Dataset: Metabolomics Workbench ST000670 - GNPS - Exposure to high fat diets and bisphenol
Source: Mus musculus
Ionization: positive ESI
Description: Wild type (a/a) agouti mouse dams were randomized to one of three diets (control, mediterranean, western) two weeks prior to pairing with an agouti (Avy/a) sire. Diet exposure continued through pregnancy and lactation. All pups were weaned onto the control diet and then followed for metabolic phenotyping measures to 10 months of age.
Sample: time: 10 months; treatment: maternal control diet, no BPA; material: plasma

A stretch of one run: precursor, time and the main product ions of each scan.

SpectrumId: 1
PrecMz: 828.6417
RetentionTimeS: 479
mass_to_charge: [184.073, 264.268, 586.589, 766.650, 828.648]
rel: [0.170, 0.104, 0.054, 0.831, 1.000]

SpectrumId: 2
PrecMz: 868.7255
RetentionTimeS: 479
mass_to_charge: [184.073, 810.599, 832.581, 832.662]
rel: [0.069, 0.157, 0.183, 1.000]

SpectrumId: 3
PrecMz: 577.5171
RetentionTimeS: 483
mass_to_charge: [71.090, 95.086, 135.116, 161.126, 179.176, 264.266, 265.270, 369.336, 369.350, 449.338, 577.515]
rel: [0.012, 0.014, 0.024, 0.027, 0.009, 0.131, 0.091, 0.033, 0.233, 0.044, 1.000]

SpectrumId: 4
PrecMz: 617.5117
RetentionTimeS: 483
mass_to_charge: [236.237, 237.239, 252.273, 264.265, 265.272, 313.277, 339.288, 369.350, 370.353, 558.167, 559.553, 577.516, 577.573, 578.467, 595.526, 595.595, 615.532, 617.510]
rel: [0.014, 0.012, 0.010, 0.045, 0.039, 0.008, 0.007, 0.026, 0.032, 0.031, 0.022, 0.053, 0.126, 0.016, 0.011, 0.007, 0.006, 1.000]

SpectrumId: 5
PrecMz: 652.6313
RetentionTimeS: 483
mass_to_charge: [339.290, 603.535, 621.548, 638.574, 652.635]
rel: [1.000, 0.915, 0.050, 0.228, 0.108]

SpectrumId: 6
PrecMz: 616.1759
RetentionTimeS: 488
mass_to_charge: [149.022, 262.254, 263.259, 391.285, 498.170, 557.163, 585.573, 603.533, 603.589, 604.193, 616.176]
rel: [0.035, 0.031, 0.028, 0.040, 0.025, 0.134, 0.020, 0.459, 0.072, 0.029, 1.000]

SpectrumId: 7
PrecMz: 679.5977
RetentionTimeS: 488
mass_to_charge: [59.062, 262.252, 264.269, 280.267, 282.280, 603.534, 610.592, 616.178, 628.603, 646.542, 646.613, 679.597]
rel: [0.068, 0.485, 0.219, 0.074, 0.058, 0.054, 0.087, 0.195, 1.000, 0.064, 0.213, 0.114]

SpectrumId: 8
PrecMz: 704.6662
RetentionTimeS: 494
mass_to_charge: [59.062, 135.116, 184.072, 282.281, 337.274, 339.288, 365.304, 367.321, 369.348, 370.355, 496.277, 604.600, 622.612, 629.551, 640.625, 647.565, 664.599, 704.664]
rel: [0.043, 0.054, 0.067, 0.047, 0.235, 0.370, 0.180, 0.373, 0.065, 0.121, 0.074, 0.077, 0.552, 1.000, 0.700, 0.151, 0.794, 0.167]

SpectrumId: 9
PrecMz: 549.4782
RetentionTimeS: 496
mass_to_charge: [107.050, 108.053, 149.059, 150.063, 163.111, 167.070, 168.073, 413.268, 419.353, 420.356, 475.414, 476.418, 478.395, 532.481]
rel: [0.144, 0.045, 0.436, 0.143, 0.063, 0.229, 0.080, 0.058, 0.232, 0.781, 0.152, 1.000, 0.049, 0.115]

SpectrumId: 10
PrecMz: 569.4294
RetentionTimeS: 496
mass_to_charge: [149.061, 150.063, 163.112, 164.116, 167.070, 168.073, 205.120, 419.350, 420.356, 475.412, 476.417, 532.474, 549.507, 569.433]
rel: [0.286, 0.095, 0.091, 0.051, 0.125, 0.052, 0.056, 0.287, 0.877, 0.181, 1.000, 0.092, 0.675, 0.399]

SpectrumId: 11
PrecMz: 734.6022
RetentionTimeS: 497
mass_to_charge: [184.073, 339.289, 369.347, 369.373, 593.585, 616.173, 617.171, 630.575, 656.169, 657.166, 662.604, 669.542, 669.581, 674.221, 698.675, 714.561, 714.599, 734.597]
rel: [0.115, 0.035, 0.115, 0.046, 0.638, 0.341, 0.076, 0.059, 0.051, 0.143, 0.257, 0.362, 0.072, 0.058, 0.147, 0.063, 0.054, 1.000]

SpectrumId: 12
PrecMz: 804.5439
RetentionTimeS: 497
mass_to_charge: [184.072, 369.354, 413.261, 414.268, 593.585, 616.175, 617.174, 621.492, 630.585, 662.599, 662.619, 669.546, 674.219, 698.676, 714.616, 734.588, 745.479, 804.550]
rel: [0.476, 0.070, 0.105, 0.116, 0.595, 0.420, 0.070, 0.152, 0.048, 0.060, 0.048, 0.105, 0.042, 0.045, 0.046, 0.749, 0.139, 1.000]

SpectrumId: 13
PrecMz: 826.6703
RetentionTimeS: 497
mass_to_charge: [184.072, 185.078, 413.264, 414.269, 436.348, 593.584, 616.177, 621.485, 643.566, 662.602, 734.565, 734.601, 745.480, 767.580, 804.554, 804.644, 826.664]
rel: [0.229, 0.010, 0.020, 0.022, 0.013, 0.057, 0.040, 0.038, 0.013, 0.013, 0.029, 0.037, 0.037, 0.026, 0.195, 0.247, 1.000]

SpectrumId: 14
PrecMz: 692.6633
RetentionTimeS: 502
mass_to_charge: [59.062, 250.254, 262.253, 264.268, 280.265, 370.357, 598.596, 616.604, 632.171, 634.450, 634.506, 634.616, 657.576, 674.650, 675.585, 692.664]
rel: [0.134, 0.120, 0.229, 0.071, 0.049, 0.041, 0.109, 1.000, 0.069, 0.041, 0.133, 0.195, 0.072, 0.048, 0.089, 0.851]

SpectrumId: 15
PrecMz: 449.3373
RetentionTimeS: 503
mass_to_charge: [59.062, 149.022, 167.032, 279.159, 391.288, 391.308, 427.328, 436.325, 436.358, 449.337]
rel: [1.000, 0.593, 0.104, 0.181, 0.508, 0.134, 0.112, 0.113, 0.339, 0.528]

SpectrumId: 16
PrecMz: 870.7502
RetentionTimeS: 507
mass_to_charge: [184.073, 794.684, 812.610, 850.659, 870.743]
rel: [0.104, 0.130, 0.068, 1.000, 0.435]

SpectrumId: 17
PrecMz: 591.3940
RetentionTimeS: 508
mass_to_charge: [59.061, 165.090, 264.272, 385.228, 403.243, 429.322, 429.370, 429.390, 441.288, 478.293, 478.383, 478.403, 545.368, 591.393]
rel: [0.017, 0.014, 0.036, 0.043, 0.015, 0.060, 0.346, 0.076, 0.015, 0.064, 0.313, 0.096, 0.017, 1.000]

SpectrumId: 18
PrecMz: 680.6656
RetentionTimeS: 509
mass_to_charge: [59.063, 264.268, 282.278, 300.291, 604.601, 607.390, 618.615, 630.616, 636.628, 654.638, 663.452, 680.666]
rel: [0.224, 0.071, 0.047, 0.037, 0.032, 0.031, 0.028, 0.139, 0.289, 0.569, 0.094, 1.000]

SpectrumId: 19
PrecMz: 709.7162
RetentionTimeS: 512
mass_to_charge: [88.113, 604.602, 616.176, 617.175, 670.608, 676.620, 709.718]
rel: [0.124, 0.081, 0.302, 0.096, 1.000, 0.261, 0.281]

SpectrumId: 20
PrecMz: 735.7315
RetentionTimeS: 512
mass_to_charge: [88.113, 184.074, 264.272, 369.357, 604.604, 616.173, 617.182, 630.620, 648.625, 670.573, 670.612, 676.620, 709.626, 709.719, 712.602, 712.697, 733.422, 735.734]
rel: [0.549, 0.065, 0.112, 0.056, 0.134, 0.129, 0.099, 0.223, 0.114, 0.059, 0.498, 0.239, 0.087, 0.294, 0.059, 0.111, 0.041, 1.000]

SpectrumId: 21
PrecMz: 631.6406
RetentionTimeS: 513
mass_to_charge: [149.059, 205.139, 219.176, 252.273, 253.270, 264.269, 265.271, 282.275, 282.292, 283.285, 294.281, 419.356, 445.367, 475.414, 516.513, 534.526, 601.602, 613.615]
rel: [0.050, 0.057, 0.071, 0.115, 0.091, 1.000, 0.653, 0.138, 0.086, 0.115, 0.082, 0.212, 0.084, 0.198, 0.216, 0.509, 0.097, 0.267]

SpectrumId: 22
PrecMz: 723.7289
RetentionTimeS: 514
mass_to_charge: [147.117, 161.131, 264.269, 301.216, 302.221, 319.224, 320.232, 369.351, 370.355, 579.536, 612.603, 630.616, 631.569, 644.591, 648.629, 671.559, 671.610, 688.574]
rel: [0.049, 0.062, 0.185, 0.040, 0.041, 0.082, 0.061, 0.601, 1.000, 0.050, 0.061, 0.493, 0.067, 0.063, 0.108, 0.343, 0.741, 0.155]

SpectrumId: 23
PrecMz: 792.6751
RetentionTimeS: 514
mass_to_charge: [184.073, 493.388, 603.535, 646.620, 671.614, 723.615, 787.603, 787.659, 792.669]
rel: [0.243, 0.123, 0.049, 0.062, 0.048, 0.052, 1.000, 0.181, 0.356]

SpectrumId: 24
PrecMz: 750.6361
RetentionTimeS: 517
mass_to_charge: [88.112, 369.351, 726.643, 739.565, 739.634, 750.638]
rel: [0.055, 0.170, 0.066, 0.173, 0.781, 1.000]

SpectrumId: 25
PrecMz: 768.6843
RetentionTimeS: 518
mass_to_charge: [88.114, 184.073, 310.310, 361.276, 369.349, 383.365, 579.539, 627.531, 709.508, 726.655, 739.560, 739.629, 750.559, 750.637, 768.678]
rel: [0.088, 0.083, 0.271, 0.097, 0.166, 0.054, 0.058, 0.104, 0.041, 0.040, 0.043, 0.144, 0.655, 1.000, 0.500]

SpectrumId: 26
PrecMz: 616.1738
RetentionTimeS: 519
mass_to_charge: [391.280, 391.297, 413.265, 436.341, 478.386, 498.150, 528.327, 557.166, 616.176]
rel: [0.009, 0.027, 0.057, 0.025, 0.204, 0.024, 0.013, 0.103, 1.000]

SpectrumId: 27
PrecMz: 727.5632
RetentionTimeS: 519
mass_to_charge: [284.297, 335.219, 340.358, 359.219, 606.620, 616.174, 624.628, 676.240, 703.521, 703.565, 727.563]
rel: [0.031, 0.025, 0.026, 0.078, 0.223, 0.061, 0.218, 0.020, 0.012, 0.307, 1.000]

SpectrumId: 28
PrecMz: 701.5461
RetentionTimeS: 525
mass_to_charge: [333.204, 369.351, 370.356, 579.534, 676.661, 694.535, 694.681, 701.547]
rel: [0.130, 0.065, 0.010, 0.248, 0.014, 0.035, 0.147, 1.000]

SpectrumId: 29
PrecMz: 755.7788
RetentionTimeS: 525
mass_to_charge: [88.113, 333.204, 668.654, 701.549]
rel: [0.070, 0.089, 0.086, 1.000]

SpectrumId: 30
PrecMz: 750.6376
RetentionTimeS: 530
mass_to_charge: [369.353, 397.383, 709.363, 727.563, 739.535, 739.629, 750.637]
rel: [0.132, 0.044, 0.041, 0.472, 0.120, 0.993, 1.000]

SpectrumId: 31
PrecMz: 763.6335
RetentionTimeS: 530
mass_to_charge: [59.063, 184.072, 185.075, 369.353, 397.388, 616.178, 617.186, 622.621, 705.493, 727.562, 739.550, 739.636, 750.558, 750.640, 763.625]
rel: [0.074, 0.080, 0.014, 0.033, 0.013, 0.155, 0.016, 0.015, 0.011, 0.044, 0.011, 0.090, 0.171, 0.274, 1.000]

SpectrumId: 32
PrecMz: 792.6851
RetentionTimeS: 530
mass_to_charge: [88.113, 184.072, 310.313, 616.179, 750.642, 763.624, 792.679]
rel: [0.103, 0.074, 0.053, 0.197, 0.072, 1.000, 0.498]

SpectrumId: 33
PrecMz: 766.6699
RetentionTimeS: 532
mass_to_charge: [88.113, 725.544, 761.593, 766.671]
rel: [0.117, 0.048, 1.000, 0.633]

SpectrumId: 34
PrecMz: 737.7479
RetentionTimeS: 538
mass_to_charge: [88.113, 264.268, 383.366, 384.371, 579.536, 614.626, 632.634, 650.646, 664.662, 672.625, 682.672, 702.584, 737.748]
rel: [0.277, 0.052, 0.020, 0.026, 0.016, 0.014, 0.186, 0.073, 0.045, 0.114, 0.073, 0.020, 1.000]

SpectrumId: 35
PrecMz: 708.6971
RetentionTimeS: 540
mass_to_charge: [59.062, 264.269, 339.289, 395.352, 579.533, 580.539, 614.622, 632.634, 650.646, 659.593, 660.600, 673.633, 678.604, 688.596, 694.538, 695.541, 695.635, 708.696]
rel: [0.241, 0.168, 0.034, 0.051, 0.357, 0.397, 0.047, 0.392, 0.135, 0.055, 0.057, 0.161, 0.033, 0.051, 0.066, 0.058, 0.059, 1.000]

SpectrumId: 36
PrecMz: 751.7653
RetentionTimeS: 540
mass_to_charge: [102.130, 264.267, 368.337, 369.355, 495.265, 579.534, 580.539, 632.636, 650.646, 652.660, 660.603, 673.630, 695.544, 708.591, 708.697, 710.389, 711.373, 751.764]
rel: [0.088, 0.057, 0.044, 0.082, 0.047, 0.126, 0.176, 0.203, 0.096, 0.047, 0.045, 0.120, 0.057, 0.057, 1.000, 0.326, 0.116, 0.263]

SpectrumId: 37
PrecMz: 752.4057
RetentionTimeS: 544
mass_to_charge: [397.381, 647.455, 709.383, 711.382, 750.406, 750.558, 750.632, 750.680, 752.408]
rel: [0.072, 0.646, 1.000, 0.769, 0.188, 0.224, 0.050, 0.057, 0.134]

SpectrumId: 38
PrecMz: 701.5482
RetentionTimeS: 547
mass_to_charge: [333.203, 634.651, 646.653, 652.654, 686.548, 686.643, 701.548]
rel: [0.104, 0.088, 0.090, 0.083, 0.051, 0.528, 1.000]

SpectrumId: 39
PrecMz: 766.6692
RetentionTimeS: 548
mass_to_charge: [88.113, 184.071, 369.353, 579.533, 619.185, 619.511, 701.539, 702.570, 720.591, 737.556, 737.617, 737.704, 766.670]
rel: [0.175, 0.035, 0.054, 0.062, 0.049, 0.062, 0.061, 0.076, 0.041, 0.080, 0.768, 0.047, 1.000]

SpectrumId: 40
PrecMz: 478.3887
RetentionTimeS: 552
mass_to_charge: [88.113, 383.332, 478.389]
rel: [1.000, 0.293, 0.361]

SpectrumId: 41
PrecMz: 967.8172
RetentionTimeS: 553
mass_to_charge: [184.073, 573.487, 575.504, 577.519, 599.504, 601.516, 685.560, 837.741, 855.742, 873.764, 880.716, 890.563, 890.667, 890.704, 890.780, 891.696, 967.821]
rel: [0.234, 0.105, 0.223, 0.059, 0.159, 0.103, 0.022, 0.029, 0.488, 0.057, 0.020, 0.021, 0.022, 0.034, 0.275, 0.031, 1.000]

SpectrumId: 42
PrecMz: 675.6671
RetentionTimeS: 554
mass_to_charge: [360.352, 640.626, 675.666]
rel: [0.471, 1.000, 0.133]

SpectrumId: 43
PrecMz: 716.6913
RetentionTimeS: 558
mass_to_charge: [59.063, 303.233, 367.335, 369.353, 642.633, 671.577, 688.600, 704.701, 706.591, 706.615, 716.694]
rel: [0.374, 0.040, 0.231, 1.000, 0.114, 0.232, 0.042, 0.235, 0.060, 0.118, 0.562]

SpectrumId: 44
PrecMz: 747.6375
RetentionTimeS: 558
mass_to_charge: [59.062, 88.112, 184.072, 367.334, 367.351, 369.353, 395.364, 616.183, 641.620, 642.654, 671.573, 681.623, 704.689, 716.697, 734.564, 734.646, 734.708, 747.633]
rel: [0.152, 0.054, 0.249, 0.066, 0.072, 0.538, 0.072, 0.053, 0.043, 0.063, 0.238, 0.050, 0.170, 0.815, 0.898, 0.632, 0.192, 1.000]

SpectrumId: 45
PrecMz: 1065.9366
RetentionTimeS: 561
mass_to_charge: [149.023, 279.160, 360.351, 391.284, 575.503, 589.483, 591.499, 601.518, 615.497, 617.514, 640.628, 675.666, 787.607, 871.737, 888.676, 888.764, 1048.867, 1065.938]
rel: [0.119, 0.075, 0.054, 1.000, 0.310, 0.228, 0.305, 0.093, 0.332, 0.093, 0.647, 0.263, 0.050, 0.222, 0.075, 0.917, 0.056, 0.263]

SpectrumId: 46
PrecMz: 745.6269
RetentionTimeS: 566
mass_to_charge: [59.062, 319.227, 369.351, 687.570, 709.553, 732.556, 732.630, 732.704, 732.733, 745.625]
rel: [0.102, 0.016, 0.070, 0.011, 0.063, 0.019, 0.117, 0.006, 0.008, 1.000]

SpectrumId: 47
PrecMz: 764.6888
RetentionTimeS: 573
mass_to_charge: [465.391, 467.411, 491.412, 493.428, 519.440, 547.466, 575.500, 579.537, 616.180, 617.181, 617.203, 712.568, 712.630, 721.467, 721.617, 721.692, 750.565, 750.677]
rel: [0.113, 0.160, 0.148, 0.210, 0.145, 0.099, 0.166, 0.169, 0.109, 0.242, 0.098, 0.163, 0.086, 0.154, 0.413, 0.084, 0.722, 1.000]

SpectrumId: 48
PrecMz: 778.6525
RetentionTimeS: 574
mass_to_charge: [467.412, 491.339, 493.429, 521.453, 547.470, 575.508, 579.542, 616.178, 617.182, 721.631, 743.627, 750.562, 750.685, 761.628, 764.571, 764.610, 764.681, 778.663]
rel: [0.209, 0.334, 0.272, 0.180, 0.188, 0.305, 0.230, 0.215, 0.625, 0.271, 0.756, 0.167, 0.641, 0.278, 0.271, 0.322, 0.974, 1.000]

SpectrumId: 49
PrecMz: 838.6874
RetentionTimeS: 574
mass_to_charge: [184.073, 197.080, 573.493, 601.520, 773.542, 795.633, 812.617, 821.666, 838.688]
rel: [0.167, 0.154, 0.051, 0.048, 0.044, 0.140, 1.000, 0.081, 0.402]

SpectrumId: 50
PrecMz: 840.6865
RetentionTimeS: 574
mass_to_charge: [184.072, 547.474, 565.483, 571.471, 573.489, 599.501, 761.504, 773.542, 779.518, 782.563, 795.616, 812.630, 821.664, 823.694, 838.632, 838.687, 838.768, 840.690]
rel: [0.140, 0.068, 0.064, 0.067, 0.076, 0.086, 0.053, 0.082, 0.107, 0.084, 0.056, 0.498, 0.073, 0.055, 0.731, 0.463, 0.058, 1.000]

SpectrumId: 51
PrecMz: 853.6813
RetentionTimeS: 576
mass_to_charge: [184.073, 808.586, 810.599, 817.607, 817.699, 853.687]
rel: [0.094, 0.158, 1.000, 0.864, 0.140, 0.291]

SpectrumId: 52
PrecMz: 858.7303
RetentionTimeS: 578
mass_to_charge: [184.073, 575.500, 597.490, 623.502, 721.472, 758.568, 758.621, 780.551, 780.665, 858.729]
rel: [0.129, 0.060, 0.050, 0.041, 0.073, 1.000, 0.064, 0.504, 0.061, 0.439]

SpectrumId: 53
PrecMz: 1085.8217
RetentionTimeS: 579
mass_to_charge: [219.174, 525.282, 564.345, 617.507, 632.333, 686.379, 743.450, 798.505, 799.515, 916.732, 916.794, 931.660, 931.806, 1085.836]
rel: [0.186, 0.041, 0.061, 0.056, 0.044, 0.046, 0.118, 0.043, 0.308, 0.069, 0.148, 0.050, 1.000, 0.550]

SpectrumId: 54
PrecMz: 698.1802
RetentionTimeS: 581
mass_to_charge: [199.073, 241.085, 297.147, 353.211, 407.253, 521.135, 567.446, 579.142, 579.531, 581.542, 594.166, 623.502, 654.178, 656.171, 679.558, 694.535, 696.598, 698.181]
rel: [0.078, 0.131, 0.129, 0.090, 0.048, 0.099, 0.126, 0.065, 0.676, 0.170, 0.089, 0.310, 0.066, 1.000, 0.090, 0.161, 0.090, 0.463]

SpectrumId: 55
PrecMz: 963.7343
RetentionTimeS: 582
mass_to_charge: [184.075, 291.232, 577.511, 599.500, 625.532, 626.535, 655.493, 760.579, 760.605, 772.504, 782.565, 814.626, 814.689, 831.573, 831.646, 831.718, 832.583, 963.731]
rel: [0.030, 0.116, 0.055, 0.033, 0.027, 0.057, 0.113, 0.055, 0.031, 0.031, 0.397, 0.287, 0.191, 0.150, 0.035, 0.255, 0.032, 1.000]

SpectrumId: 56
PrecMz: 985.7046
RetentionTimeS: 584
mass_to_charge: [184.073, 533.452, 555.448, 557.456, 573.485, 597.493, 599.501, 677.480, 795.641, 836.780, 837.706, 840.703, 845.659, 845.724, 854.577, 854.720, 985.712]
rel: [0.015, 0.021, 0.015, 0.051, 0.019, 0.018, 0.038, 0.024, 0.015, 0.026, 0.025, 0.054, 0.211, 0.040, 0.045, 0.356, 1.000]

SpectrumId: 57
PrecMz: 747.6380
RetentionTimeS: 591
mass_to_charge: [59.062, 184.072, 343.223, 367.334, 369.348, 616.187, 674.224, 706.625, 711.569, 711.643, 734.569, 734.639, 734.682, 747.641]
rel: [0.166, 0.082, 0.078, 0.051, 0.229, 0.045, 0.042, 0.140, 1.000, 0.046, 0.289, 0.460, 0.050, 0.607]

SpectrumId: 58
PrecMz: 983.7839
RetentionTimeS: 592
mass_to_charge: [897.695, 897.751, 947.709, 983.784]
rel: [0.190, 0.048, 1.000, 0.166]

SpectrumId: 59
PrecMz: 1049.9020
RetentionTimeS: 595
mass_to_charge: [184.073, 623.507, 647.504, 671.506, 673.521, 951.739, 968.772, 975.746, 988.806, 988.839, 989.680, 992.775, 992.926, 1031.905, 1049.899]
rel: [0.186, 0.018, 0.066, 0.075, 0.011, 0.013, 0.117, 0.013, 0.057, 0.027, 0.013, 0.266, 0.011, 0.097, 1.000]

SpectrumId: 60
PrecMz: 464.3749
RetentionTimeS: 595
mass_to_charge: [74.097, 74.109, 149.022, 171.141, 173.048, 177.010, 177.041, 195.018, 195.053, 195.068, 219.056, 237.066, 279.092, 361.023, 464.380]
rel: [0.595, 0.095, 0.843, 0.145, 0.146, 0.147, 0.049, 0.825, 0.206, 0.052, 0.406, 0.110, 1.000, 0.491, 0.597]

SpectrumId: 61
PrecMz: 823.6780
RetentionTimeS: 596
mass_to_charge: [519.441, 521.457, 545.457, 547.472, 573.487, 575.501, 601.520, 801.697, 818.721, 823.680]
rel: [0.055, 0.167, 0.040, 0.242, 0.129, 0.050, 0.048, 0.014, 0.105, 1.000]

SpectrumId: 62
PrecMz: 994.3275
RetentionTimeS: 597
mass_to_charge: [269.226, 337.270, 599.498, 621.484, 623.502, 625.524, 647.502, 649.519, 673.515, 899.664, 927.745, 944.772, 959.782, 977.752, 994.341]
rel: [0.060, 0.086, 0.172, 0.044, 1.000, 0.049, 0.363, 0.124, 0.354, 0.040, 0.170, 0.545, 0.628, 0.108, 0.094]

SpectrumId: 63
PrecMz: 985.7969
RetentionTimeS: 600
mass_to_charge: [59.062, 925.685, 949.724, 973.723, 973.802, 985.797]
rel: [0.069, 0.028, 0.100, 0.178, 0.470, 1.000]

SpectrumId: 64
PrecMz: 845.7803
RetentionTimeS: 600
mass_to_charge: [546.460, 547.473, 548.477, 549.487, 550.492, 571.473, 572.476, 573.489, 574.492, 575.502, 576.507, 599.504, 600.508, 810.704, 828.718]
rel: [0.069, 0.453, 0.831, 0.050, 0.082, 0.052, 0.110, 0.463, 1.000, 0.065, 0.139, 0.138, 0.363, 0.042, 0.367]

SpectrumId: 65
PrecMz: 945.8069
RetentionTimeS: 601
mass_to_charge: [203.179, 269.227, 287.238, 337.275, 338.278, 597.487, 598.493, 599.505, 623.506, 624.509, 625.518, 626.523, 647.504, 648.508, 928.748]
rel: [0.049, 0.049, 0.054, 0.108, 0.055, 0.049, 0.086, 0.057, 0.512, 1.000, 0.041, 0.080, 0.046, 0.100, 0.456]

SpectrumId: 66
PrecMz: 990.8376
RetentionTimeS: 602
mass_to_charge: [88.113, 601.516, 625.515, 627.534, 651.530, 667.531, 955.765, 965.703, 965.835, 972.794, 973.824, 978.748, 978.845, 990.847]
rel: [0.184, 0.013, 0.014, 0.025, 0.019, 0.010, 0.016, 0.013, 0.018, 0.237, 0.011, 0.118, 0.088, 1.000]

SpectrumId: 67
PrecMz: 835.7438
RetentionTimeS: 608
mass_to_charge: [59.063, 184.071, 185.075, 564.505, 578.503, 652.603, 835.749]
rel: [0.161, 0.290, 0.016, 0.014, 0.028, 0.029, 1.000]

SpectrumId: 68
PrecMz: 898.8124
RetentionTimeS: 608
mass_to_charge: [561.489, 573.489, 574.491, 575.501, 576.507, 577.511, 587.504, 598.492, 599.502, 600.509, 601.513, 602.523, 603.528, 626.524, 627.526, 858.755, 863.740, 881.753]
rel: [0.185, 0.073, 0.063, 0.133, 0.160, 0.152, 0.053, 0.146, 0.495, 0.789, 1.000, 0.166, 0.196, 0.085, 0.115, 0.231, 0.064, 0.825]

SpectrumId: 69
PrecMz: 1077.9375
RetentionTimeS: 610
mass_to_charge: [184.073, 793.659, 795.676, 963.730, 975.743, 975.818, 980.706, 980.859, 1059.939, 1077.932]
rel: [0.157, 0.008, 0.024, 0.014, 0.025, 0.021, 0.006, 0.142, 0.018, 1.000]

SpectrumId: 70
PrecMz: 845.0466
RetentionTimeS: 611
mass_to_charge: [233.191, 521.455, 523.472, 545.456, 547.472, 549.487, 571.472, 573.489, 575.503, 577.518, 578.522, 758.568, 820.737, 827.711]
rel: [0.043, 0.267, 0.506, 0.149, 0.840, 0.877, 0.258, 0.054, 0.778, 1.000, 0.107, 0.042, 0.230, 0.053]

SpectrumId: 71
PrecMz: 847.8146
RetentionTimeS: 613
mass_to_charge: [547.472, 548.476, 549.487, 550.489, 573.487, 574.490, 575.502, 576.504, 578.520, 601.519, 602.523, 830.731, 845.039]
rel: [0.226, 0.387, 0.464, 0.747, 0.461, 0.879, 0.634, 1.000, 0.052, 0.111, 0.303, 0.217, 0.042]

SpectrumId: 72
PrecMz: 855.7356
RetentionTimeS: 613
mass_to_charge: [547.473, 548.475, 549.487, 550.491, 573.487, 574.492, 575.504, 576.506, 601.515, 602.524, 830.733, 847.759, 855.743]
rel: [0.157, 0.309, 0.358, 0.648, 0.329, 0.730, 0.474, 1.000, 0.085, 0.186, 0.043, 0.070, 0.541]

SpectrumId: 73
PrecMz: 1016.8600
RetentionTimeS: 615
mass_to_charge: [88.112, 649.518, 651.535, 951.737, 979.769, 996.798, 996.947, 1016.858]
rel: [0.042, 0.220, 0.112, 0.058, 0.050, 1.000, 0.116, 0.241]

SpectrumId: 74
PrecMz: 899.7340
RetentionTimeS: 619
mass_to_charge: [263.238, 550.491, 575.504, 576.507, 599.503, 600.506, 601.518, 602.521, 603.537, 604.537, 625.519, 626.523, 627.535, 628.538, 864.753, 882.760, 896.906]
rel: [0.056, 0.047, 0.246, 0.367, 0.635, 0.849, 0.854, 1.000, 0.107, 0.185, 0.161, 0.339, 0.068, 0.156, 0.135, 0.984, 0.070]
